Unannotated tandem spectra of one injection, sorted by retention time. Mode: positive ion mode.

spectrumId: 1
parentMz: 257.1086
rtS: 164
93.0019 -> 11
107.0444 -> 10
119.0473 -> 15
121.0637 -> 11
123.0435 -> 20
135.0810 -> 10
143.0495 -> 11
146.9162 -> 31
173.9325 -> 87
186.0881 -> 10
197.0584 -> 13
200.0695 -> 11
201.1123 -> 13
212.0811 -> 15
213.0425 -> 10
213.0792 -> 12
227.8436 -> 10
229.1108 -> 18
240.2477 -> 100
241.2521 -> 16
242.0834 -> 12
254.8574 -> 62

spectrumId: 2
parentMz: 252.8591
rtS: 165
93.0021 -> 5
107.0468 -> 7
111.0046 -> 9
119.0486 -> 7
123.0436 -> 7
133.0668 -> 6
137.0612 -> 5
144.9194 -> 14
146.9165 -> 12
147.0834 -> 8
149.0635 -> 7
153.0593 -> 7
159.0874 -> 7
171.9336 -> 78
173.9320 -> 68
189.1015 -> 9
191.1155 -> 5
207.1176 -> 7
225.8454 -> 14
235.1115 -> 7
250.8621 -> 40
252.8593 -> 100

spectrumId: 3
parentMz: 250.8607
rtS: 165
105.0290 -> 22
119.0481 -> 39
121.0268 -> 19
121.0643 -> 24
123.0433 -> 22
133.0659 -> 30
145.0681 -> 25
147.0835 -> 30
149.0633 -> 20
151.0421 -> 29
153.0596 -> 26
161.1015 -> 26
171.9345 -> 100
173.9314 -> 55
175.0817 -> 23
189.0992 -> 20
191.0819 -> 20
206.1293 -> 22
207.1121 -> 26
235.1127 -> 37
249.1242 -> 19
250.8618 -> 63

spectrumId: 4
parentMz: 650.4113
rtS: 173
89.0160 -> 35
129.0552 -> 100
133.0291 -> 25
133.0508 -> 60
161.0655 -> 61
162.0690 -> 9
177.0843 -> 25
187.0846 -> 11
205.0968 -> 20
227.1202 -> 14
245.1332 -> 59
246.1366 -> 14
249.1271 -> 11
271.1512 -> 19
289.1633 -> 58
290.1678 -> 11
307.1765 -> 9
333.1933 -> 14
615.3752 -> 26
616.3785 -> 12
625.3566 -> 24
650.4130 -> 11

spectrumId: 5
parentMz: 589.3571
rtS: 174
89.0160 -> 17
129.0553 -> 100
130.0585 -> 8
133.0296 -> 19
133.0510 -> 29
159.0487 -> 5
161.0654 -> 38
173.0662 -> 5
177.0830 -> 10
185.0681 -> 5
187.0844 -> 8
205.0962 -> 9
212.0938 -> 4
227.1204 -> 11
231.1167 -> 16
245.1331 -> 27
246.1368 -> 5
271.1503 -> 7
275.1458 -> 7
289.1635 -> 27
290.1662 -> 6
571.3458 -> 5

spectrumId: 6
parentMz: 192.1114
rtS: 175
91.0110 -> 48
92.0145 -> 4
109.0252 -> 19
118.0273 -> 4
119.0122 -> 100
120.0159 -> 7
192.1119 -> 9

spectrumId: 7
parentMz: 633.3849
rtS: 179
89.0160 -> 40
111.0773 -> 12
121.0272 -> 54
133.0301 -> 21
133.0504 -> 100
147.0473 -> 13
161.0655 -> 46
165.0608 -> 40
175.0824 -> 49
177.0837 -> 43
201.1012 -> 14
205.0967 -> 13
209.0931 -> 17
227.1204 -> 19
231.1523 -> 42
245.1327 -> 29
275.1831 -> 49
289.1632 -> 26
293.1945 -> 12
491.2815 -> 12
531.3124 -> 13
619.4044 -> 15

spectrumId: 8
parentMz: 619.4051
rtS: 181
89.0160 -> 55
111.0776 -> 24
121.0272 -> 84
129.0916 -> 16
133.0300 -> 41
133.0506 -> 100
147.0471 -> 22
161.0652 -> 41
165.0611 -> 54
175.0829 -> 91
177.0837 -> 42
201.1019 -> 18
205.0966 -> 17
209.0924 -> 18
219.1134 -> 13
231.1524 -> 54
257.1700 -> 14
275.1825 -> 63
276.1863 -> 16
293.1945 -> 15
477.9844 -> 13
540.0041 -> 31

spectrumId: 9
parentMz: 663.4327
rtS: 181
89.0161 -> 58
111.0774 -> 16
121.0275 -> 71
129.0917 -> 12
133.0297 -> 29
133.0506 -> 100
147.0474 -> 20
161.0654 -> 37
165.0608 -> 38
175.0827 -> 77
176.0858 -> 9
177.0837 -> 41
201.1016 -> 19
205.0973 -> 16
209.0923 -> 12
219.1143 -> 11
231.1523 -> 56
232.1554 -> 10
257.1702 -> 14
275.1829 -> 60
276.1859 -> 12
293.1953 -> 16

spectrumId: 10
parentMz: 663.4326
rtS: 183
86.9996 -> 10
89.0161 -> 51
111.0775 -> 9
121.0276 -> 33
131.0356 -> 8
133.0295 -> 46
133.0506 -> 100
147.0472 -> 26
161.0654 -> 40
165.0608 -> 16
175.0827 -> 94
176.0866 -> 12
177.0837 -> 39
187.0849 -> 9
201.1018 -> 22
205.0971 -> 17
219.1144 -> 58
220.1178 -> 9
231.1521 -> 30
263.1458 -> 12
275.1826 -> 32
589.3577 -> 7

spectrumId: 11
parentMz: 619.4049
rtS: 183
86.9997 -> 9
89.0158 -> 50
121.0275 -> 17
133.0294 -> 55
133.0506 -> 75
147.0472 -> 30
159.0500 -> 9
161.0652 -> 46
175.0827 -> 100
176.0853 -> 14
177.0838 -> 27
201.1020 -> 23
205.0968 -> 14
219.1147 -> 59
220.1171 -> 9
231.1523 -> 20
263.1456 -> 14
275.1822 -> 18
277.1627 -> 10
540.0035 -> 26
545.3298 -> 9
558.0146 -> 10

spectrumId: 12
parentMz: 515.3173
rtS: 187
86.9999 -> 25
89.0165 -> 24
121.0264 -> 16
133.0506 -> 25
143.0737 -> 18
147.0474 -> 100
149.0624 -> 15
161.0649 -> 31
171.1089 -> 94
175.0818 -> 18
177.0626 -> 24
186.0845 -> 14
191.0794 -> 37
192.1130 -> 22
227.1222 -> 15
233.1324 -> 39
245.1316 -> 16
277.1612 -> 19
289.1656 -> 20
499.3187 -> 43
513.2212 -> 18
515.3110 -> 28

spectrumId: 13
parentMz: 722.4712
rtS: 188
89.0161 -> 40
131.0349 -> 10
133.0508 -> 100
161.0656 -> 19
173.0668 -> 11
175.0694 -> 11
177.0836 -> 46
187.0846 -> 12
191.0793 -> 18
205.0970 -> 25
221.1155 -> 11
229.1364 -> 27
235.1110 -> 22
247.1484 -> 21
255.1574 -> 10
273.1657 -> 27
291.1790 -> 62
292.1828 -> 14
335.2070 -> 15
705.4451 -> 16
719.3761 -> 11
722.4742 -> 32

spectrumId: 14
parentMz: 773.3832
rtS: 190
174.9866 -> 6
231.0558 -> 4
275.0501 -> 4
331.1171 -> 100
332.1205 -> 16
387.1835 -> 83
388.1870 -> 18

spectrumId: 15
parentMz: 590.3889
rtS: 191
89.0158 -> 47
133.0506 -> 88
161.0651 -> 39
163.0811 -> 17
173.0668 -> 31
177.0837 -> 36
191.0800 -> 59
199.0858 -> 15
202.1533 -> 11
205.0973 -> 58
217.0995 -> 20
235.1108 -> 47
247.1491 -> 43
273.1669 -> 14
291.1794 -> 100
292.1816 -> 24
331.1171 -> 56
332.1221 -> 10
335.2087 -> 12
387.1825 -> 27
573.3639 -> 24
590.3900 -> 18

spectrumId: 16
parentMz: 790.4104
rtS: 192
331.1174 -> 54
332.1203 -> 8
387.1833 -> 100
388.1870 -> 20
409.1671 -> 17

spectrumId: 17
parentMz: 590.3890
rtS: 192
89.0161 -> 6
119.0109 -> 5
133.0509 -> 10
139.0782 -> 6
161.0658 -> 6
175.0810 -> 7
191.0800 -> 6
193.0958 -> 9
202.1552 -> 5
203.0814 -> 7
220.1102 -> 14
221.0943 -> 55
222.0980 -> 7
239.1064 -> 24
247.1490 -> 6
267.1751 -> 8
276.1790 -> 26
277.1653 -> 5
291.1789 -> 8
295.1737 -> 100
296.1767 -> 19
590.3928 -> 12

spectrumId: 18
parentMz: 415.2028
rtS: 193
91.0114 -> 4
95.0083 -> 5
105.0288 -> 3
107.0453 -> 12
109.0608 -> 7
119.0476 -> 100
120.0521 -> 9
121.0642 -> 6
123.0439 -> 5
123.0803 -> 6
133.0308 -> 4
133.0647 -> 4
135.0454 -> 17
143.0512 -> 3
145.0693 -> 5
147.0834 -> 4
149.0633 -> 3
157.0702 -> 3
161.0653 -> 4
187.0840 -> 5
191.0790 -> 6
413.2802 -> 31

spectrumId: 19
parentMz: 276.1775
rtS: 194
97.9813 -> 4
111.0774 -> 4
136.0408 -> 54
137.0444 -> 5
164.0402 -> 100
165.0430 -> 10
174.0254 -> 5
203.0609 -> 7
220.1098 -> 47
221.1132 -> 6
230.0745 -> 18
276.1787 -> 12

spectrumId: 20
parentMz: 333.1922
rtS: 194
95.0427 -> 11
98.9422 -> 15
105.0289 -> 9
107.0462 -> 10
109.0259 -> 9
109.0620 -> 13
119.0481 -> 16
121.0638 -> 11
123.0430 -> 19
123.0812 -> 12
131.0489 -> 9
133.0663 -> 12
135.0826 -> 12
141.0205 -> 19
145.0666 -> 8
147.0833 -> 11
151.0433 -> 100
161.1014 -> 10
175.0824 -> 14
189.0996 -> 10
331.1797 -> 12
333.1911 -> 11

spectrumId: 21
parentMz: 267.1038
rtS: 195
81.0246 -> 11
91.0111 -> 26
93.0288 -> 10
95.0422 -> 17
98.9418 -> 11
105.0293 -> 11
109.0260 -> 12
109.0626 -> 11
119.0116 -> 100
119.0475 -> 12
120.0167 -> 8
121.0645 -> 22
131.0512 -> 9
133.0663 -> 10
135.0811 -> 13
137.0613 -> 9
145.0674 -> 13
147.0845 -> 9
149.0986 -> 8
161.1018 -> 10
252.0467 -> 12
265.1393 -> 9

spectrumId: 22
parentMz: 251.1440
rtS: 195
91.0107 -> 44
95.0068 -> 33
95.0431 -> 46
105.0289 -> 49
107.0446 -> 39
109.0255 -> 35
119.0473 -> 73
121.0626 -> 33
123.0424 -> 41
133.0643 -> 68
137.0615 -> 37
139.0055 -> 39
147.0842 -> 37
151.0424 -> 41
159.0854 -> 31
161.0286 -> 32
175.1173 -> 29
178.0502 -> 31
179.0425 -> 47
195.0765 -> 100
231.1160 -> 38
251.1472 -> 34

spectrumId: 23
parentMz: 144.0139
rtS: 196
70.9472 -> 4
111.9821 -> 30
112.9904 -> 100
113.9930 -> 8
126.0003 -> 24
144.0145 -> 23

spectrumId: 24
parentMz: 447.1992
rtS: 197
94.9834 -> 7
143.0517 -> 6
147.0842 -> 14
161.0422 -> 4
165.0007 -> 100
166.0054 -> 5
183.0140 -> 7
241.0418 -> 27
297.1091 -> 35
298.1129 -> 6
353.1759 -> 60
354.1800 -> 15
391.1345 -> 20
445.3053 -> 9
447.2005 -> 43

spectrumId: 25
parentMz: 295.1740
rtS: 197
84.9837 -> 18
105.0293 -> 22
107.0453 -> 18
109.0617 -> 15
119.0479 -> 49
121.0636 -> 23
133.0658 -> 100
135.0818 -> 21
145.0681 -> 18
147.0837 -> 80
157.0692 -> 18
161.0651 -> 38
161.1018 -> 16
163.0818 -> 22
165.0611 -> 15
173.0669 -> 17
175.0829 -> 36
177.0991 -> 17
179.0781 -> 28
189.1002 -> 17
193.0961 -> 50
209.0923 -> 59

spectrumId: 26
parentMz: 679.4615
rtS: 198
133.0516 -> 4
144.0138 -> 2
161.0699 -> 2
165.0608 -> 2
175.0803 -> 3
177.0852 -> 2
233.1090 -> 2
276.1804 -> 2
295.1745 -> 2
315.1202 -> 10
317.1584 -> 3
331.1162 -> 4
346.1227 -> 3
348.1209 -> 3
371.1872 -> 14
372.1889 -> 3
387.1929 -> 3
388.1869 -> 3
389.2184 -> 2
481.2560 -> 2
677.4458 -> 37
679.4618 -> 100

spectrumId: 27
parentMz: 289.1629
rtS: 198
145.0678 -> 10
173.0670 -> 10
185.1044 -> 8
200.1306 -> 5
201.0655 -> 8
213.1034 -> 15
214.1086 -> 6
228.1286 -> 11
241.1005 -> 3
243.1535 -> 100
244.1568 -> 17
271.1509 -> 19
272.1538 -> 4

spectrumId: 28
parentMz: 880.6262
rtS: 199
89.0155 -> 35
117.0527 -> 6
131.0333 -> 6
133.0504 -> 100
134.0539 -> 6
155.0376 -> 9
175.0678 -> 5
177.0836 -> 43
178.0894 -> 5
221.1136 -> 11
239.1267 -> 6
265.1445 -> 6
283.1624 -> 5
327.1869 -> 16
371.2174 -> 8
387.1810 -> 9
388.1865 -> 5
415.2431 -> 9
483.2049 -> 5
503.3045 -> 6
797.5246 -> 6
880.6262 -> 12

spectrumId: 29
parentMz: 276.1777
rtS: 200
105.0282 -> 14
119.0474 -> 15
131.0131 -> 16
131.0495 -> 23
133.0656 -> 34
135.0810 -> 12
147.0103 -> 30
147.0837 -> 12
159.0521 -> 14
159.0864 -> 14
161.0650 -> 100
162.0691 -> 19
175.0823 -> 33
209.1095 -> 13
213.0669 -> 13
217.1339 -> 18
218.0854 -> 13
227.0856 -> 24
228.0945 -> 22
234.1631 -> 12
257.1324 -> 70
258.1362 -> 13

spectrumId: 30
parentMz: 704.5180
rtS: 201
87.0002 -> 8
89.0162 -> 52
97.0590 -> 4
102.9983 -> 3
111.0776 -> 4
131.0345 -> 7
133.0505 -> 100
134.0544 -> 7
175.0685 -> 7
177.0841 -> 37
178.0888 -> 3
195.0964 -> 5
221.1139 -> 7
239.1283 -> 7
265.1455 -> 3
283.1588 -> 8
327.1877 -> 7
371.2156 -> 5
459.2758 -> 4
621.4140 -> 4
687.4897 -> 5
704.5168 -> 8

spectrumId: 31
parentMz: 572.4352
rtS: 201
83.0396 -> 3
86.9999 -> 5
89.0160 -> 69
97.0587 -> 5
102.9986 -> 9
107.0302 -> 3
111.0767 -> 5
131.0338 -> 5
133.0506 -> 100
134.0546 -> 9
151.0649 -> 6
177.0842 -> 30
178.0877 -> 4
195.0958 -> 16
221.1144 -> 5
239.1277 -> 19
283.1586 -> 9
315.1204 -> 9
327.1890 -> 6
370.2145 -> 5
371.1914 -> 5
570.3247 -> 3

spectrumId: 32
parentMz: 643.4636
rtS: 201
87.0006 -> 12
89.0158 -> 71
102.9980 -> 25
123.0427 -> 15
131.0344 -> 23
133.0507 -> 100
147.0445 -> 16
177.0838 -> 50
221.1228 -> 14
272.1804 -> 12
276.0809 -> 15
276.1413 -> 14
277.1550 -> 13
280.2473 -> 16
283.1567 -> 14
313.1058 -> 58
315.1225 -> 44
327.1919 -> 19
369.1694 -> 16
371.1844 -> 37
640.3758 -> 17
641.3879 -> 91

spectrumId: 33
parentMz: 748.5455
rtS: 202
89.0163 -> 35
131.0351 -> 15
133.0509 -> 86
175.0690 -> 9
177.0838 -> 60
253.0677 -> 10
315.1205 -> 32
341.1435 -> 10
371.1871 -> 100
372.1944 -> 23
375.2396 -> 9
377.2185 -> 23
377.2570 -> 19
379.2356 -> 14
379.2707 -> 11
381.1362 -> 100
382.1382 -> 23
389.2200 -> 14
391.1465 -> 11
391.2264 -> 12
393.1720 -> 79
394.1767 -> 10

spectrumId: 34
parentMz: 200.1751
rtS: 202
88.0320 -> 40
95.0466 -> 5
96.0382 -> 7
97.0218 -> 10
102.0500 -> 44
103.0515 -> 6
106.0257 -> 5
115.0142 -> 6
116.0690 -> 10
116.9329 -> 7
129.0323 -> 10
130.0862 -> 11
131.0504 -> 4
142.0423 -> 11
143.0494 -> 7
145.0671 -> 6
155.0319 -> 5
155.0507 -> 6
156.0612 -> 9
159.0833 -> 6
161.0626 -> 7
200.1763 -> 100

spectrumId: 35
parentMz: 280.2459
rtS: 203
81.0242 -> 42
83.0404 -> 20
91.0115 -> 18
93.0265 -> 21
95.0430 -> 61
105.0291 -> 40
107.0458 -> 30
109.0614 -> 42
119.0473 -> 39
121.0628 -> 44
123.0434 -> 25
133.0306 -> 28
133.0665 -> 33
135.0823 -> 20
137.0612 -> 22
147.0827 -> 30
148.9908 -> 97
161.1003 -> 22
179.0425 -> 100
179.0801 -> 15
231.1158 -> 20
249.1287 -> 20

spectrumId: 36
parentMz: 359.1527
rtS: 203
91.0111 -> 8
104.9933 -> 9
105.0296 -> 100
106.0324 -> 10
191.0581 -> 14
203.0591 -> 10
204.0677 -> 16
217.0770 -> 29
218.0487 -> 25
219.0560 -> 15
219.0930 -> 14
232.0663 -> 21
245.0756 -> 70
246.0793 -> 13
280.1070 -> 10
281.1136 -> 15
295.1324 -> 12
305.1174 -> 16
308.1042 -> 6
323.1296 -> 32
324.1331 -> 8
357.2498 -> 24

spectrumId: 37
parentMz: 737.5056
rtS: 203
147.0472 -> 11
174.9874 -> 9
231.0570 -> 5
247.0520 -> 6
259.0537 -> 6
315.1215 -> 100
316.1239 -> 9
365.1028 -> 7
365.2195 -> 7
365.2550 -> 5
367.1201 -> 3
369.2493 -> 6
371.1872 -> 61
371.2278 -> 38
372.1904 -> 9
372.2295 -> 5
381.1360 -> 5
393.1700 -> 18
394.1754 -> 4
397.1347 -> 3
735.4919 -> 69
737.5046 -> 93

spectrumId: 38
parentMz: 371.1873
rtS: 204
85.0204 -> 3
147.0838 -> 7
174.9866 -> 100
175.9897 -> 7
192.9987 -> 11
229.0422 -> 3
231.0560 -> 12
259.0531 -> 12
315.1208 -> 34
316.1240 -> 5
324.3130 -> 3

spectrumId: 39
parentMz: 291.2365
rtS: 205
95.0428 -> 21
107.0461 -> 20
109.0614 -> 26
119.0476 -> 28
121.0633 -> 22
123.0446 -> 39
129.0341 -> 21
133.0290 -> 22
133.0663 -> 22
135.0814 -> 37
137.0604 -> 25
145.0686 -> 26
148.9911 -> 40
161.0986 -> 22
165.1011 -> 20
173.0688 -> 20
173.1022 -> 31
175.0830 -> 28
189.0641 -> 100
201.0656 -> 20
249.1642 -> 56
289.1442 -> 44

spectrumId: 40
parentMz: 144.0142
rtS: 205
111.9823 -> 32
112.9903 -> 100
113.9934 -> 7
114.9868 -> 3
126.0003 -> 24
127.0022 -> 3
144.0140 -> 32

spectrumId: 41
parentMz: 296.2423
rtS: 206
69.0207 -> 27
79.0086 -> 32
81.0249 -> 52
83.0400 -> 40
93.0270 -> 64
95.0423 -> 57
97.0233 -> 26
105.0298 -> 31
107.0457 -> 53
109.0620 -> 58
119.0481 -> 41
121.0633 -> 63
123.0426 -> 24
123.0800 -> 24
133.0652 -> 27
135.0820 -> 70
137.0629 -> 30
147.0831 -> 26
149.0999 -> 36
153.0949 -> 100
251.2153 -> 25
279.2120 -> 23

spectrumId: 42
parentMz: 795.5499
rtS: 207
86.9998 -> 2
89.0161 -> 11
121.0273 -> 4
131.0350 -> 4
133.0506 -> 28
134.0538 -> 2
147.0477 -> 4
165.0608 -> 5
175.0677 -> 4
177.0839 -> 14
191.0791 -> 2
209.0928 -> 3
221.1156 -> 4
233.1682 -> 16
234.1716 -> 3
259.1863 -> 3
277.1986 -> 28
278.2023 -> 6
321.2284 -> 5
779.5198 -> 8
780.5204 -> 4
795.5486 -> 100

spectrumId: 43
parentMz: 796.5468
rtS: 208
87.0003 -> 11
89.0166 -> 33
121.0264 -> 16
131.0354 -> 8
133.0503 -> 84
147.0475 -> 18
149.0623 -> 8
165.0612 -> 19
175.0674 -> 13
177.0838 -> 35
209.0929 -> 7
221.1167 -> 8
233.1682 -> 68
234.1701 -> 9
259.1875 -> 12
277.1981 -> 81
278.2029 -> 18
321.2275 -> 13
779.5146 -> 14
793.5339 -> 41
794.5369 -> 26
796.5495 -> 100

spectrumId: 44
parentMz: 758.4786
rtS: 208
757.4749 -> 100
758.4781 -> 43

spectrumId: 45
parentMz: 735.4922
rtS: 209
87.0000 -> 14
89.0159 -> 51
121.0274 -> 36
131.0359 -> 12
133.0505 -> 100
147.0484 -> 37
149.0634 -> 14
165.0600 -> 25
177.0834 -> 37
191.0797 -> 15
195.0973 -> 9
209.0928 -> 12
221.1141 -> 9
233.1689 -> 99
234.1710 -> 15
259.1874 -> 14
277.1986 -> 96
278.2035 -> 20
375.2008 -> 19
732.4299 -> 9
733.4726 -> 11
735.4924 -> 18

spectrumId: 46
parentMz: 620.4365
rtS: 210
89.0156 -> 45
121.0273 -> 32
133.0506 -> 82
147.0471 -> 22
149.0632 -> 11
165.0610 -> 39
177.0835 -> 35
209.0918 -> 10
233.1684 -> 99
234.1718 -> 18
277.1982 -> 100
278.2023 -> 21
321.2281 -> 12
393.9596 -> 16
413.9679 -> 13
455.9812 -> 18
475.9889 -> 12
477.9842 -> 27
540.0031 -> 73
558.0159 -> 26
603.4122 -> 20
620.4340 -> 16

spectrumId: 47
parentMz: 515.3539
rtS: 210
89.0159 -> 38
93.0264 -> 6
119.0117 -> 8
121.0269 -> 67
122.0311 -> 9
123.0420 -> 8
133.0505 -> 44
135.0442 -> 11
147.0475 -> 30
148.0500 -> 7
149.0635 -> 9
159.0872 -> 7
165.0605 -> 27
177.0856 -> 12
209.0938 -> 16
233.1681 -> 100
234.1719 -> 14
277.1986 -> 62
278.2030 -> 6
331.1168 -> 12
459.1662 -> 7
515.3463 -> 16

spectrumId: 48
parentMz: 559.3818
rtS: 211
89.0158 -> 54
107.0431 -> 19
113.0560 -> 17
115.0353 -> 25
121.0275 -> 77
123.0429 -> 18
133.0502 -> 58
135.0464 -> 19
145.0642 -> 20
147.0461 -> 39
149.0630 -> 17
165.0607 -> 24
177.0884 -> 29
233.1687 -> 85
234.1702 -> 23
239.1275 -> 19
277.2012 -> 48
331.1162 -> 57
387.1822 -> 40
557.2690 -> 30
557.3588 -> 28
559.3785 -> 100

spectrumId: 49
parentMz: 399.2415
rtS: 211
83.0398 -> 8
89.0149 -> 10
93.0282 -> 8
98.9423 -> 69
101.0547 -> 30
116.9571 -> 6
121.0276 -> 55
122.0315 -> 7
124.9630 -> 27
133.0520 -> 8
142.9759 -> 44
147.0474 -> 7
149.1008 -> 5
165.0611 -> 23
199.0472 -> 100
209.0950 -> 6
233.1689 -> 16
271.1361 -> 13
299.1467 -> 17
311.2796 -> 6
397.2487 -> 9
397.2826 -> 11

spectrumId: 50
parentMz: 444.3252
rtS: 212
89.0172 -> 19
95.0453 -> 16
105.0294 -> 17
109.0611 -> 14
121.0273 -> 100
121.0624 -> 19
133.0311 -> 17
133.0647 -> 22
135.0816 -> 18
137.0618 -> 14
144.0150 -> 38
147.0482 -> 14
147.0835 -> 19
163.0819 -> 14
165.0613 -> 52
233.1685 -> 31
277.1978 -> 22
315.1698 -> 38
357.2495 -> 17
385.2825 -> 18
441.2752 -> 51
442.2796 -> 20

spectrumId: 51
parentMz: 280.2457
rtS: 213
81.0244 -> 13
83.0393 -> 5
91.0116 -> 4
93.0286 -> 4
95.0424 -> 18
97.0225 -> 5
105.0296 -> 8
107.0461 -> 4
109.0609 -> 9
119.0473 -> 5
120.9913 -> 5
121.0642 -> 6
123.0432 -> 4
123.0803 -> 4
133.0656 -> 8
135.0832 -> 5
147.0838 -> 4
148.9909 -> 100
149.0999 -> 4
149.9934 -> 11
167.0071 -> 4
191.0583 -> 4

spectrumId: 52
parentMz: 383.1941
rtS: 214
93.0275 -> 1
95.0435 -> 1
107.0459 -> 1
109.0609 -> 2
121.0639 -> 1
123.0430 -> 1
123.0781 -> 1
135.0808 -> 1
137.0617 -> 1
147.0815 -> 1
151.0409 -> 1
151.1171 -> 1
207.0383 -> 3
207.1122 -> 1
225.0492 -> 1
267.1018 -> 9
268.1063 -> 2
271.0609 -> 1
281.1186 -> 10
327.1271 -> 21
328.1312 -> 3
383.1940 -> 100

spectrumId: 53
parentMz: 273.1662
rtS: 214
129.0339 -> 4
157.0697 -> 16
185.0683 -> 10
197.1069 -> 8
212.1319 -> 18
213.1364 -> 4
225.1045 -> 32
226.1087 -> 6
227.1567 -> 10
240.1295 -> 37
241.1331 -> 7
255.1546 -> 100
256.1579 -> 17
273.1668 -> 17

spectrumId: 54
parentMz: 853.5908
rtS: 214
86.9999 -> 14
89.0153 -> 6
133.0510 -> 13
159.0701 -> 9
177.0840 -> 6
247.1853 -> 10
291.2152 -> 12
851.5758 -> 100
853.5898 -> 50

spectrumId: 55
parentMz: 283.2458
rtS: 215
69.0213 -> 4
81.0240 -> 7
83.0402 -> 8
93.0268 -> 8
95.0434 -> 9
97.0230 -> 6
97.0593 -> 7
107.0454 -> 14
109.0619 -> 9
111.0405 -> 6
121.0639 -> 11
125.0592 -> 4
126.0006 -> 100
127.0035 -> 10
135.0817 -> 12
139.0776 -> 4
149.1002 -> 8
153.0950 -> 4
163.1170 -> 5

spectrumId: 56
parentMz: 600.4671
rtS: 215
85.0560 -> 6
89.0161 -> 48
123.0429 -> 9
133.0507 -> 100
134.0546 -> 8
144.0142 -> 6
153.0938 -> 7
177.0831 -> 40
221.1162 -> 8
247.2215 -> 13
265.2357 -> 20
266.2380 -> 6
283.2447 -> 23
284.2505 -> 7
297.2259 -> 6
299.2410 -> 6
327.2380 -> 11
371.2159 -> 7
415.2458 -> 31
416.2493 -> 5
455.1346 -> 6
597.3784 -> 9

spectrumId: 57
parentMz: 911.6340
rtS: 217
89.0152 -> 1
109.0608 -> 1
117.0524 -> 2
118.0569 -> 1
133.0498 -> 4
134.0563 -> 1
175.1028 -> 1
176.1085 -> 1
177.0840 -> 1
234.1541 -> 1
257.2273 -> 1
465.2673 -> 1
611.2908 -> 1
891.6360 -> 1
892.6333 -> 1
908.5733 -> 1
908.6537 -> 2
909.4782 -> 1
909.6158 -> 11
911.6339 -> 100

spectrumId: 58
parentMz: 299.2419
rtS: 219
69.0215 -> 19
81.0246 -> 41
83.0403 -> 29
85.0557 -> 27
91.0108 -> 21
93.0270 -> 42
95.0433 -> 100
97.0580 -> 16
105.0300 -> 16
107.0449 -> 31
109.0618 -> 84
113.0570 -> 29
119.0473 -> 19
121.0636 -> 50
123.0799 -> 48
127.0764 -> 39
133.0659 -> 56
135.0823 -> 32
147.0824 -> 41
161.1023 -> 22
163.1177 -> 19
297.1319 -> 16

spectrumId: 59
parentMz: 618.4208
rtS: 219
86.9998 -> 21
121.0275 -> 6
133.0516 -> 8
147.0455 -> 6
165.0616 -> 5
233.1674 -> 9
277.1993 -> 10
287.9311 -> 6
321.2253 -> 100
322.2283 -> 15
331.9422 -> 9
351.9511 -> 7
393.9612 -> 17
413.9659 -> 14
415.9629 -> 11
455.9803 -> 19
475.9889 -> 21
477.9833 -> 30
540.0028 -> 91
558.0142 -> 33
561.3934 -> 8
618.4218 -> 12

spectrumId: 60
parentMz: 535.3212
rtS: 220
154.0288 -> 1
169.0187 -> 1
184.0447 -> 1
186.0864 -> 2
213.0506 -> 1
285.1138 -> 1
289.1408 -> 1
423.1929 -> 1
474.3436 -> 2
475.3007 -> 1
475.3409 -> 1
532.3536 -> 14
533.3535 -> 6
535.3214 -> 100

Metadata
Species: Pseudo-nitzschia multistriata
Mass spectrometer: impact HD
Material: culture supernatant (exometabolome)
Extract: methanol; C18 solid phase extraction
Project: Pseudo-nitzschia multistriata
Tags: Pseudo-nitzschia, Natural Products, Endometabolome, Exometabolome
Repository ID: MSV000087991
